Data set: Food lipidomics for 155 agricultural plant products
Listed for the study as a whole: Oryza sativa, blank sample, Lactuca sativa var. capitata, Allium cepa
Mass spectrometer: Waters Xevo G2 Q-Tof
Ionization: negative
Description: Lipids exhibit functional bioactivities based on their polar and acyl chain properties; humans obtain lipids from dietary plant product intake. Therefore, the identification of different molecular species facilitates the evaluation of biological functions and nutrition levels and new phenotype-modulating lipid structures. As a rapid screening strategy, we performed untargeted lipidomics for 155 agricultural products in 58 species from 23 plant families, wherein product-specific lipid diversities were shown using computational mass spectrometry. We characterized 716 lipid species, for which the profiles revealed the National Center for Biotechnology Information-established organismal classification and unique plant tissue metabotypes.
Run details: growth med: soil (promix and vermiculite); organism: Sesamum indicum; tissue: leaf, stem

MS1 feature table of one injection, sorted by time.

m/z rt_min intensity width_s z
178.979 14.02 1.3e2 2 -
121.043 14.03 1.5e2 3 -
276.743 14.04 1.8e2 6 -
180.926 14.04 1.5e2 3 -
119.023 14.04 1.4e2 3 -
199.808 14.04 3.6e2 1 -
206.971 14.04 2.2e2 3 -
109.040 14.04 5.8e2 3 -
320.714 14.04 3.8e2 3 -
107.023 14.04 3.1e2 2 -
197.809 14.06 4.1e2 1 -
210.950 14.06 3.8e2 4 -
195.817 14.06 3.8e2 1 -
142.885 14.06 1.1e2 4 -
195.812 14.07 3.0e2 4 -
221.838 14.08 3.0e2 2 -
195.808 14.09 2.6e2 3 -
206.978 14.09 1.9e2 2 -
134.035 14.09 1.3e2 4 -
320.712 14.09 3.3e2 1 -
295.043 14.10 2.7e2 2 -
279.909 14.10 1.6e2 3 -
221.847 14.10 3.5e2 2 -
134.864 14.11 2.4e2 3 -
263.888 14.11 2.1e2 3 -
187.863 14.11 5.0e2 2 -
155.951 14.11 2.5e2 2 -
178.975 14.11 1.4e2 2 -
322.719 14.12 3.2e2 2 -
106.043 14.12 2.3e2 3 -
219.844 14.12 7.1e2 2 -
180.924 14.12 6.4e2 2 -
195.817 14.13 2.1e2 2 -
100.933 14.13 1.8e2 2 -
148.049 14.13 1.6e2 3 -
160.845 14.13 1.4e2 2 -
221.842 14.14 3.4e2 2 -
219.848 14.14 5.9e2 5 -
320.713 14.14 3.6e2 3 -
197.809 14.15 3.2e2 2 -
206.970 14.15 1.8e2 2 -
142.883 14.15 1.9e2 1 -
318.718 14.15 1.7e2 4 -
303.943 14.15 1.7e2 1 -
141.873 14.16 1.5e2 1 -
210.954 14.16 2.7e2 2 -
121.044 14.16 2.0e2 5 -
107.023 14.17 1.9e2 2 -
134.865 14.18 4.1e2 5 -
221.836 14.18 3.1e2 2 -
191.018 14.19 4.2e2 2 -
125.872 14.19 1.2e2 2 -
160.846 14.19 1.8e2 2 -
180.926 14.19 1.4e2 2 -
663.739 14.20 1.8e2 2 -
132.869 14.20 4.6e2 3 -
255.823 14.20 3.2e2 3 -
134.038 14.20 2.8e2 1 -
100.936 14.20 2.5e2 1 -
199.808 14.20 1.9e2 2 -
303.951 14.21 1.2e2 2 -
134.862 14.21 3.9e2 4 -
322.711 14.21 3.6e2 3 -
197.813 14.21 1.6e2 2 -
178.978 14.21 1.3e2 3 -
180.843 14.22 5.2e2 3 -
106.041 14.22 1.8e2 2 -
127.873 14.22 1.1e2 2 -
318.714 14.22 1.6e2 3 -
111.009 14.23 3.8e2 1 -
132.865 14.23 3.2e2 2 -
123.055 14.23 3.2e2 1 -
341.051 14.23 1.6e2 2 -
210.950 14.24 6.6e2 2 -
195.812 14.24 2.6e2 9 -
206.972 14.24 1.8e2 2 -
166.910 14.25 1.5e2 2 -
263.896 14.27 1.8e2 4 -
199.810 14.27 1.4e2 2 -
116.028 14.29 1.8e2 3 -
341.048 14.29 1.5e2 1 -
106.044 14.29 1.3e2 4 -
320.717 14.29 5.5e2 4 -
261.892 14.30 2.5e2 3 -
180.925 14.31 2.6e2 1 -
197.806 14.31 5.0e2 2 -
125.872 14.31 1.3e2 2 -
219.847 14.32 6.1e2 3 -
221.840 14.32 3.4e2 3 -
197.810 14.32 7.0e2 2 -
160.842 14.32 3.7e2 2 -
160.846 14.33 2.0e2 2 -
144.882 14.33 2.6e2 1 -
142.886 14.33 2.0e2 4 -
191.022 14.33 5.4e2 1 -
195.808 14.33 2.4e2 1 -
134.040 14.33 1.7e2 5 -
132.870 14.34 2.5e2 3 -
130.042 14.34 1.4e2 2 -
206.970 14.34 3.6e2 2 -
